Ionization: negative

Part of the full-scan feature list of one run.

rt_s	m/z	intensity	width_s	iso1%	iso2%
43	517.895	2.9e2	4	-	-
43	146.960	6.4e1	5	-	-
43	288.933	7.2e2	4	22	-
43	500.916	5.7e2	4	-	-
43	402.914	5.5e2	4	35	37
43	516.892	5.2e2	3	-	-
43	502.916	4.2e2	3	50	-
43	274.955	4.1e2	6	22	-
43	174.953	3.9e2	5	-	-
43	273.959	3.8e2	4	-	-
43	386.937	3.5e2	4	-	-
43	114.986	3.4e2	6	-	-
43	518.892	3.2e2	4	-	-
43	501.917	3.2e2	4	-	-
43	532.872	2.9e2	4	41	43
43	630.871	2.9e2	3	62	81
43	646.851	2.1e2	3	47	65
43	388.937	1.9e2	4	-	-
43	614.895	1.8e2	3	-	-
43	304.911	1.8e2	4	-	-
43	387.938	1.7e2	4	-	-
43	744.852	1.7e2	4	-	-
43	762.829	1.6e2	3	-	-
43	616.890	1.6e2	3	55	-
43	730.871	1.2e2	3	-	-
43	874.813	1.2e2	3	-	-
43	876.812	1.2e2	3	-	-
43	776.812	1.1e2	3	-	-
43	634.865	1.0e2	5	-	-
43	858.839	9.5e1	3	-	-
43	859.834	8.9e1	2	-	-
43	974.818	8.8e1	4	-	-
43	548.847	8.5e1	3	-	-
43	662.826	8.5e1	3	-	-
43	520.886	8.3e1	2	-	-
43	116.986	7.2e1	5	-	-
44	418.892	2.1e2	5	-	-
44	746.853	1.8e2	2	-	-
44	745.856	1.5e2	4	-	-
44	615.900	1.3e2	2	-	-
44	860.830	1.0e2	3	81	82
44	728.879	9.0e1	2	-	-
44	729.876	8.2e1	3	-	-
44	732.873	7.1e1	3	-	-
44	115.988	7.0e1	7	-	-
44	1104.781	6.8e1	3	-	-
44	130.973	1.1e2	6	-	-
44	748.847	8.1e1	5	67	-
46	158.974	9.6e2	5	20	20
46	245.064	1.4e2	2	-	-
46	242.937	9.3e2	3	-	-
46	410.859	6.3e2	2	-	-
46	412.857	2.4e2	2	-	-
46	145.931	8.8e1	2	-	-
47	884.605	4.1e2	3	-	-
47	1054.534	2.8e2	2	-	-
47	1222.454	2.3e2	2	-	-
47	215.043	1.1e2	3	-	-
47	448.827	9.8e1	3	-	-
47	296.878	1.3e3	4	-	-
47	380.840	1.0e3	3	-	-
47	464.801	8.0e2	3	-	-
47	548.762	8.0e2	3	-	-
47	632.722	6.5e2	3	-	-
47	716.683	5.7e2	3	-	-
47	800.643	4.9e2	3	-	-
47	802.650	3.9e2	3	-	-
47	550.759	3.7e2	3	-	-
47	718.684	3.7e2	3	-	-
47	634.723	3.7e2	3	-	-
47	298.881	3.4e2	3	-	-
47	466.799	3.4e2	3	-	-
47	382.840	3.3e2	2	-	-
47	886.614	3.1e2	3	-	-
47	968.566	3.0e2	2	-	-
47	1052.530	2.1e2	3	-	-
47	112.985	1.7e2	4	-	-
47	888.608	1.3e2	3	-	-
47	280.907	1.2e2	3	-	-
47	804.646	1.1e2	4	-	-
47	636.719	8.5e1	2	-	-
47	1389.381	7.2e1	4	-	-
48	806.604	9.4e2	2	-	-
48	808.600	6.3e2	2	-	-
48	638.679	6.0e2	2	-	-
48	722.641	5.6e2	2	-	-
48	212.919	4.9e2	3	-	-
48	974.529	3.7e2	2	-	-
48	976.523	3.7e2	2	-	-
48	1058.495	3.0e2	2	-	-
48	130.958	2.6e2	3	-	-
48	128.956	2.9e3	4	-	-
48	554.721	4.2e2	2	-	-
48	388.800	1.8e2	2	-	-
48	129.964	9.2e1	3	-	-
49	173.103	4.6e2	3	-	-
49	257.068	2.0e2	3	-	-
49	131.081	1.3e2	5	-	-
50	104.033	7.6e2	2	-	-
50	131.044	5.7e2	2	-	-
50	132.028	9.4e2	2	-	-
50	108.901	5.2e2	2	-	-
50	110.899	4.1e2	2	-	-
50	127.050	2.0e2	2	-	-
50	333.057	1.8e2	5	-	-
51	162.937	1.8e3	2	-	-
51	170.899	7.9e1	2	-	-
51	197.916	1.7e2	3	-	-
51	364.839	1.6e2	2	-	-
51	399.824	8.4e1	3	-	-
51	128.033	6.5e1	4	-	-
53	107.993	7.0e1	5	-	-
54	353.088	8.2e1	3	-	-
54	603.003	1.5e2	5	16	-
55	318.738	1.0e2	3	-	-
55	316.741	2.2e2	4	-	-
55	738.925	7.0e1	3	-	-
56	565.044	5.3e2	14	20	6
56	316.739	2.2e2	5	-	-
56	232.891	1.9e2	5	-	-
57	439.075	3.9e3	4	-	-
57	377.081	1.3e3	2	-	-
57	379.081	4.8e2	2	-	-
57	405.106	2.8e2	3	-	-
57	378.089	1.9e2	2	-	-
57	920.098	1.8e2	3	-	-
57	262.059	1.3e2	4	-	-
57	1262.217	1.3e2	3	64	-
57	491.986	1.1e2	7	-	-
57	135.920	9.1e1	3	-	-
57	261.070	8.7e1	5	-	-
57	267.072	7.0e1	4	-	-
57	781.198	1.5e3	2	29	-
57	388.033	1.1e3	3	17	-
57	1161.263	9.2e2	3	42	27
57	683.220	7.2e2	2	-	-
57	440.086	6.1e2	2	-	-
57	819.143	5.9e2	2	39	-
57	601.126	4.9e2	4	-	-
57	209.064	3.6e2	2	-	-
57	566.153	3.4e2	2	-	-
57	1503.380	3.3e2	2	70	-
57	730.147	2.8e2	2	-	-
57	342.110	2.8e2	2	-	-
57	917.125	2.6e2	3	-	-
57	441.081	2.6e2	3	-	-
57	179.054	2.5e2	3	-	-
57	175.023	2.5e2	3	-	-
57	736.130	1.9e2	2	-	-
57	1259.244	1.2e2	2	-	-
57	913.263	1.1e2	3	-	-
57	1005.211	9.8e1	2	-	-
57	452.032	9.6e1	2	-	-
57	422.028	9.4e1	2	-	-
57	760.070	9.3e1	3	-	-
57	113.030	7.8e1	3	-	-
57	834.108	7.7e1	3	-	-
58	540.046	2.8e2	4	-	-
58	337.074	2.6e2	3	-	-
58	436.039	1.9e2	3	-	-
58	643.169	1.2e2	3	-	-
58	323.028	9.0e1	5	-	-
58	612.956	8.2e1	8	-	-
58	343.118	7.8e1	3	-	-
58	523.964	7.0e1	4	-	-
58	477.028	6.4e1	4	-	-
58	945.107	7.3e1	4	-	-
59	115.002	1.0e2	12	-	-
59	577.983	7.8e1	5	-	-
60	133.013	1.7e2	8	-	-
61	566.047	9.5e1	10	-	-
81	337.078	1.7e2	4	-	-
84	344.033	1.2e2	6	-	-
86	306.073	5.7e2	9	15	-
86	143.045	7.4e1	9	-	-
86	666.071	1.6e2	6	64	-
86	344.028	1.2e2	6	-	-
86	210.089	7.1e1	3	-	-
87	272.086	1.7e2	9	-	-
87	733.075	1.9e2	7	26	32
87	254.077	1.1e2	10	20	-
88	128.033	8.1e1	9	-	-
88	457.965	7.5e1	5	-	-
88	695.117	8.1e1	6	-	-
89	748.033	1.8e2	7	36	-
89	1054.151	2.8e2	5	50	39
90	388.008	3.5e3	19	-	-
90	1054.160	2.6e2	4	-	-
90	697.126	6.5e1	6	-	-
90	1084.169	6.1e2	5	38	40
90	359.023	4.2e2	3	-	-
90	360.018	3.5e2	2	-	-
90	540.052	3.1e2	4	15	-
90	777.080	1.9e2	6	34	34
90	467.991	1.7e2	6	13	18
90	747.067	7.7e1	5	-	-
91	389.034	1.4e3	19	-	-
91	815.034	7.3e2	17	28	33
91	391.041	1.9e2	20	-	-
91	1051.145	1.7e2	4	45	23
91	787.025	1.3e2	7	-	-
91	786.025	1.3e2	16	-	-
91	332.014	1.0e2	14	-	-
91	801.028	9.7e1	5	-	-
91	799.065	9.3e1	4	-	-
91	1220.040	9.1e1	4	67	-
91	392.035	7.5e1	8	17	-
91	1219.049	6.9e1	3	-	-
92	1190.045	6.6e1	6	-	-
92	830.997	6.6e1	6	-	-
95	436.042	2.3e2	6	-	-
95	755.013	1.0e2	11	-	-
97	361.027	8.8e1	10	-	-
98	799.988	2.0e2	12	-	-
98	787.017	1.4e2	8	-	-
99	359.027	5.9e2	11	-	-
99	360.022	5.2e2	12	-	-
99	785.023	4.3e2	15	-	-
99	787.025	1.4e2	7	-	-
99	769.050	8.0e1	13	-	-
99	1191.040	7.0e1	9	115	-
99	801.990	6.8e1	9	-	-
99	358.010	2.4e3	13	-	-
99	801.017	1.3e2	10	-	-
99	1189.028	8.1e1	7	-	-
100	777.080	1.1e2	6	-	-
100	392.038	8.8e1	10	-	-
100	135.970	6.9e1	16	-	-
100	390.032	1.1e3	20	-	-
100	1190.048	1.3e2	6	-	-
100	467.995	1.2e2	8	-	-
100	332.011	1.1e2	9	-	-
101	259.012	1.5e2	16	-	-
101	1220.046	1.3e2	7	65	66
101	274.990	1.1e2	15	-	-
101	829.992	2.8e2	15	35	27
101	830.989	9.8e1	5	78	-
102	799.055	1.0e2	14	-	-
110	330.117	7.1e1	4	-	-
110	402.053	8.6e1	6	-	-
110	330.121	8.3e1	4	-	-
112	763.212	2.0e2	3	27	-
112	765.223	6.5e1	4	-	-
114	611.141	4.3e2	4	26	14
114	358.025	6.5e1	5	-	-
114	513.141	9.9e1	6	21	-
118	515.161	1.4e2	3	-	-
118	763.214	1.7e2	4	35	-
118	645.189	8.5e1	4	30	-
120	450.050	1.4e3	4	18	18
121	647.198	1.6e2	4	-	-
123	685.177	6.4e1	4	-	-
126	645.197	7.2e1	3	-	-
126	645.179	6.5e1	5	-	-
127	402.043	1.6e3	4	-	-
127	403.054	3.1e2	3	-	-
127	404.050	2.6e2	4	16	-
136	785.043	1.4e2	5	-	-
136	371.993	3.6e3	3	-	-
136	769.052	4.1e2	4	27	25
136	1142.106	1.3e2	4	48	-
136	796.009	9.0e1	5	-	-
136	802.008	7.4e1	4	-	-
137	373.021	3.0e3	2	-	-
137	372.628	2.1e3	2	-	-
137	372.490	1.8e3	3	-	-
137	451.996	1.7e3	3	12	17
137	745.088	1.7e3	3	24	23
137	798.000	1.4e3	5	29	27
137	1172.063	1.1e3	4	55	60
137	372.329	8.6e2	2	-	-
137	1171.054	7.5e2	4	-	-
137	130.031	4.6e2	3	8	-
137	783.045	4.0e2	5	-	-
137	825.046	3.8e2	3	30	31
137	665.132	3.4e2	3	30	-
137	274.988	3.4e2	4	-	-
137	241.001	2.0e2	3	-	-
137	290.983	1.5e2	4	-	-
137	195.033	1.4e2	3	-	-
137	877.963	1.3e2	4	-	-
137	531.956	1.3e2	2	-	-
137	1118.157	1.3e2	3	-	-
137	878.966	1.2e2	3	-	-
137	227.023	1.0e2	3	-	-
137	373.265	9.9e1	3	-	-
137	292.087	8.9e1	4	-	-
137	1182.051	8.7e1	3	56	67
137	1156.099	8.6e1	3	54	52
137	209.989	8.6e1	3	-	-
137	374.598	8.6e1	2	-	-
137	373.825	7.7e1	3	-	-
137	1120.150	6.5e1	3	-	-
137	1181.061	6.5e1	4	-	-
137	767.072	3.2e2	5	28	-
137	375.029	2.5e2	3	-	-
137	895.978	1.3e2	4	82	52
137	194.011	8.8e1	4	-	-
137	320.959	6.4e1	3	-	-
138	718.043	2.5e2	5	-	-
138	801.002	1.5e2	5	-	-
138	376.049	8.6e1	5	-	-
139	1282.209	1.9e2	2	-	-
139	1284.216	9.7e1	2	-	-
139	248.849	7.9e1	6	-	-
139	720.041	6.4e1	4	-	-
139	909.160	3.4e2	3	30	26
140	536.108	2.1e2	3	29	14
140	470.959	1.7e2	5	-	-
143	418.083	2.2e2	3	17	-
144	464.065	1.5e3	3	-	-
144	466.067	2.8e2	3	-	-
145	224.053	3.4e2	2	-	-
145	163.038	9.5e1	3	-	-
147	342.093	4.3e2	3	-	-
147	737.103	2.3e2	2	36	-
147	343.091	2.2e2	3	-	-
147	357.084	1.5e2	3	18	-
147	349.021	1.1e2	3	-	-
148	303.070	1.0e2	3	-	-
151	309.116	2.1e2	3	-	-
151	450.053	1.6e2	3	-	-
151	466.054	7.1e1	3	-	-
153	374.052	2.3e2	5	-	-
154	164.070	8.9e1	3	-	-
155	479.039	9.3e1	4	-	-
155	477.025	8.5e1	4	-	-
155	406.034	7.1e1	3	-	-
159	341.094	6.4e1	4	-	-
160	374.057	2.2e2	3	14	13
161	322.091	1.0e2	3	-	-
161	450.054	3.4e2	3	-	-
161	466.050	1.6e2	3	-	-
166	384.040	8.2e1	3	-	-
170	404.003	8.9e1	4	-	-
172	479.081	1.3e3	2	-	-
172	480.082	1.2e3	3	18	8
172	577.001	2.2e2	3	27	19
172	414.089	2.2e2	3	16	-
178	387.055	1.2e3	3	-	-
178	388.053	8.5e2	3	16	-
178	484.974	2.0e2	3	28	-
178	727.189	1.8e2	3	-	-
188	422.045	4.7e2	3	-	-
188	518.962	8.2e1	3	-	-
188	438.034	8.2e1	3	-	-
188	436.038	4.7e2	4	-	-
188	421.047	4.3e2	3	-	-
188	508.096	3.2e2	3	24	-
189	418.078	9.3e1	2	-	-
190	323.128	9.9e2	3	-	-
190	324.137	1.8e2	4	-	-
190	700.188	9.1e1	3	-	-
192	286.065	1.7e2	3	-	-
192	624.039	9.8e1	3	-	-
192	153.018	8.7e1	2	-	-
192	429.982	8.6e1	3	-	-
193	384.983	8.9e1	3	-	-
194	203.083	8.4e1	3	-	-
198	388.064	7.7e1	4	-	-
198	551.172	1.2e2	3	-	-
202	1040.128	1.5e2	3	69	28
202	1009.174	1.2e2	2	-	-
202	592.020	1.1e2	4	-	-
203	494.094	3.9e3	4	13	6
203	428.102	8.5e2	3	21	14
203	985.213	5.9e2	3	-	-
203	1038.125	3.7e2	3	-	-
203	492.623	3.4e2	2	-	-
203	987.210	2.3e2	2	-	-
203	642.980	7.6e1	4	-	-
203	593.014	6.7e1	5	-	-
203	1023.171	6.4e1	3	-	-
203	940.163	7.8e2	3	39	32
203	572.059	3.7e2	3	-	-
203	1486.199	1.1e2	3	136	101
203	964.120	9.0e1	4	55	-
203	574.057	7.8e1	4	-	-
203	861.214	6.8e1	3	-	-
204	448.048	2.4e3	4	-	-
204	993.073	3.2e2	3	42	-
204	450.051	3.1e2	4	-	-
204	895.109	1.9e2	3	48	28
204	527.013	1.5e2	3	-	-
204	860.199	1.4e2	3	-	-
204	447.552	1.2e2	2	-	-
204	962.142	1.1e2	2	-	-
204	917.088	9.6e1	4	-	-
204	1444.142	9.0e1	3	-	-
204	996.085	7.7e1	3	-	-
204	388.072	4.3e2	3	16	13
204	815.153	2.4e2	3	-	-
204	479.046	2.2e2	4	16	19
204	948.026	1.9e2	3	46	-
204	463.050	1.0e2	3	32	-
205	919.080	7.8e1	2	-	-
205	451.050	2.1e2	5	-	-
206	417.105	7.0e1	3	-	-
206	137.017	1.2e2	2	-	-
206	385.110	1.2e2	3	-	-
